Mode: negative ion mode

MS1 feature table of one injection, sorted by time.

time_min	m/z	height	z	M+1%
17.00	791.910	3.5e1	-	-
17.00	1268.909	2.6e1	-	-
17.00	800.586	2.6e1	-	-
17.01	653.369	5.5e1	-	-
17.01	722.476	4.4e1	-	-
17.01	859.485	3.6e1	-	-
17.01	790.516	3.6e1	-	-
17.01	143.073	2.1e1	-	-
17.01	996.780	4.1e1	-	-
17.01	1160.834	2.5e1	-	-
17.01	1062.801	2.1e1	-	-
17.02	613.327	5.8e1	-	-
17.02	983.797	5.6e1	-	-
17.02	621.377	4.5e1	-	-
17.03	930.695	6.2e1	-	-
17.03	803.586	4.2e1	-	-
17.03	914.694	3.5e1	-	-
17.03	1146.838	3.2e1	-	-
17.04	1035.778	5.6e1	-	-
17.04	985.791	5.0e1	-	-
17.04	1115.818	4.6e1	-	-
17.04	1176.868	4.5e1	-	-
17.04	1130.844	4.3e1	-	-
17.04	1152.857	4.2e1	-	-
17.04	1019.775	3.6e1	-	-
17.04	933.704	3.1e1	-	-
17.04	1440.018	3.0e1	-	-
17.04	136.895	2.2e1	-	-
17.05	725.512	6.3e1	-	-
17.05	899.690	5.4e1	1	65
17.05	943.713	5.2e1	-	-
17.05	711.513	4.7e1	-	-
17.05	1226.888	4.2e1	-	-
17.05	1253.909	3.9e1	-	-
17.05	1211.872	3.7e1	-	-
17.05	1001.816	3.4e1	-	-
17.05	925.721	3.4e1	-	-
17.05	496.350	3.3e1	-	-
17.05	1171.811	2.3e1	-	-
17.06	955.539	6.2e1	-	-
17.06	1163.873	6.1e1	-	-
17.06	574.436	5.7e1	-	-
17.06	829.625	5.3e1	-	-
17.06	1142.860	4.4e1	-	-
17.06	885.693	4.4e1	-	-
17.06	1179.857	4.0e1	-	-
17.06	1025.797	3.7e1	-	-
17.06	1196.873	3.6e1	-	-
17.06	1155.856	3.2e1	-	-
17.06	1059.798	2.4e1	-	-
17.06	1242.892	2.2e1	-	-
17.06	1111.864	2.2e1	-	-
17.06	1223.896	2.2e1	-	-
17.06	1073.794	2.1e1	-	-
17.06	1165.897	2.1e1	-	-
17.06	1033.774	5.9e1	-	-
17.06	565.268	5.7e1	-	-
17.06	713.507	5.2e1	-	-
17.06	832.595	4.7e1	-	-
17.06	995.776	2.7e1	-	-
17.07	438.347	6.5e1	-	-
17.07	910.745	6.1e1	-	-
17.07	1117.844	5.8e1	-	-
17.07	971.550	5.5e1	-	-
17.07	1175.853	4.8e1	-	-
17.07	1353.003	3.4e1	-	-
17.07	1067.791	2.7e1	-	-
17.07	628.449	2.4e1	-	-
17.07	916.493	2.1e1	-	-
17.08	1162.870	6.2e1	-	-
17.08	1212.906	3.3e1	-	-
17.08	764.590	3.1e1	-	-
17.08	293.187	2.6e1	-	-
17.08	1081.524	2.5e1	-	-
17.08	1228.875	2.2e1	-	-
17.09	1145.865	4.8e1	1	71
17.09	1094.832	4.6e1	-	-
17.09	1170.861	3.2e1	-	-
17.09	691.541	2.8e1	-	-
17.09	1178.852	2.6e1	-	-
17.10	1050.800	5.3e1	-	-
17.10	993.764	3.7e1	-	-
17.11	843.448	2.9e1	-	-
17.11	1352.007	2.9e1	-	-
17.12	1104.862	6.0e1	-	-
17.12	806.627	5.4e1	1	69
17.12	913.702	5.2e1	-	-
17.12	931.698	4.7e1	-	-
17.12	832.608	3.8e1	-	-
17.12	1125.804	3.6e1	-	-
17.12	1441.060	3.3e1	-	-
17.12	721.523	3.0e1	-	-
17.12	1087.809	2.9e1	-	-
17.12	1099.842	2.0e1	-	-
17.12	628.476	3.2e1	-	-
17.13	1079.810	4.6e1	-	-
17.13	1173.854	2.7e1	-	-
17.14	1239.887	5.7e1	-	-
17.14	883.697	3.1e1	-	-
17.14	941.736	2.9e1	-	-
17.14	920.706	2.4e1	-	-
17.15	1226.912	5.2e1	-	-
17.15	1175.843	4.1e1	-	-
17.15	485.290	3.9e1	-	-
17.15	1095.820	3.8e1	-	-
17.15	957.720	3.4e1	-	-
17.15	1097.804	3.0e1	-	-
17.15	912.707	2.8e1	-	-
17.15	1045.767	2.6e1	-	-
17.15	1190.857	2.2e1	-	-
17.16	763.580	6.0e1	-	-
17.16	1005.745	5.9e1	-	-
17.16	984.798	5.5e1	-	-
17.16	1145.877	5.2e1	-	-
17.16	1441.024	3.0e1	-	-
17.16	102.938	2.1e1	-	-
17.17	845.463	4.7e1	-	-
17.17	1047.782	4.5e1	-	-
17.17	1337.983	3.7e1	-	-
17.17	971.766	2.7e1	-	-
17.17	613.463	2.7e1	-	-
17.17	881.726	5.9e1	-	-
17.17	980.779	4.9e1	-	-
17.17	911.718	4.7e1	-	-
17.17	918.684	4.6e1	1	87
17.17	1019.758	3.5e1	-	-
17.17	1049.538	3.5e1	-	-
17.17	1159.825	3.4e1	-	-
17.17	1088.830	2.3e1	-	-
17.17	763.385	2.3e1	-	-
17.18	1066.803	5.4e1	-	-
17.18	943.720	4.9e1	-	-
17.18	1102.824	4.2e1	-	-
17.18	1254.897	3.9e1	-	-
17.18	982.803	3.1e1	-	-
17.18	886.690	2.7e1	-	-
17.18	1139.831	2.7e1	-	-
17.18	994.727	2.1e1	-	-
17.19	871.656	4.7e1	-	-
17.19	904.707	3.9e1	-	-
17.19	993.739	3.9e1	-	-
17.19	711.514	3.7e1	-	-
17.19	611.454	2.8e1	-	-
17.19	1237.903	2.3e1	-	-
17.20	910.729	6.0e1	-	-
17.20	1050.808	5.4e1	-	-
17.20	1195.867	4.8e1	-	-
17.20	1021.753	4.6e1	-	-
17.20	900.678	3.5e1	-	-
17.20	925.242	3.5e1	1	51
17.20	1025.798	3.0e1	-	-
17.20	1003.770	2.3e1	-	-
17.21	1035.769	6.3e1	-	-
17.21	1104.833	5.7e1	-	-
17.21	1155.818	3.6e1	-	-
17.21	832.614	3.3e1	-	-
17.21	1283.918	2.9e1	-	-
17.21	949.705	2.9e1	-	-
17.21	709.494	1.6e1	-	-
17.22	918.701	4.2e1	-	-
17.22	125.933	2.0e1	-	-
17.23	557.408	5.0e1	-	-
17.23	1439.011	2.6e1	-	-
17.23	1183.845	2.6e1	-	-
17.23	325.188	2.3e1	-	-
17.23	1161.853	6.5e1	-	-
17.23	996.793	4.4e1	-	-
17.23	1175.872	4.2e1	-	-
17.23	1159.842	3.8e1	-	-
17.23	1129.843	3.6e1	-	-
17.23	1166.844	2.4e1	-	-
17.23	1268.905	2.2e1	-	-
17.23	713.177	2.1e1	-	-
17.23	830.471	2.0e1	-	-
17.24	1211.897	4.3e1	-	-
17.24	863.674	2.9e1	-	-
17.24	914.691	2.9e1	-	-
17.24	1189.861	2.3e1	-	-
17.25	627.464	5.4e1	-	-
17.25	967.787	4.6e1	-	-
17.25	1177.870	4.5e1	-	-
17.25	981.795	4.3e1	-	-
17.25	1157.847	3.7e1	-	-
17.25	1219.807	3.7e1	-	-
17.25	1198.943	3.5e1	-	-
17.25	1087.810	3.4e1	-	-
17.25	1354.013	2.3e1	-	-
17.26	1049.769	6.3e1	-	-
17.26	1013.799	5.8e1	-	-
17.26	1012.797	5.0e1	-	-
17.26	1001.808	4.5e1	-	-
17.26	815.620	3.9e1	-	-
17.26	829.475	3.2e1	-	-
17.26	978.705	2.9e1	-	-
17.26	1073.800	2.8e1	-	-
17.27	1079.812	5.4e1	-	-
17.27	1006.749	4.3e1	-	-
17.27	807.618	4.2e1	-	-
17.27	199.855	4.2e1	-	-
17.27	1253.874	3.8e1	-	-
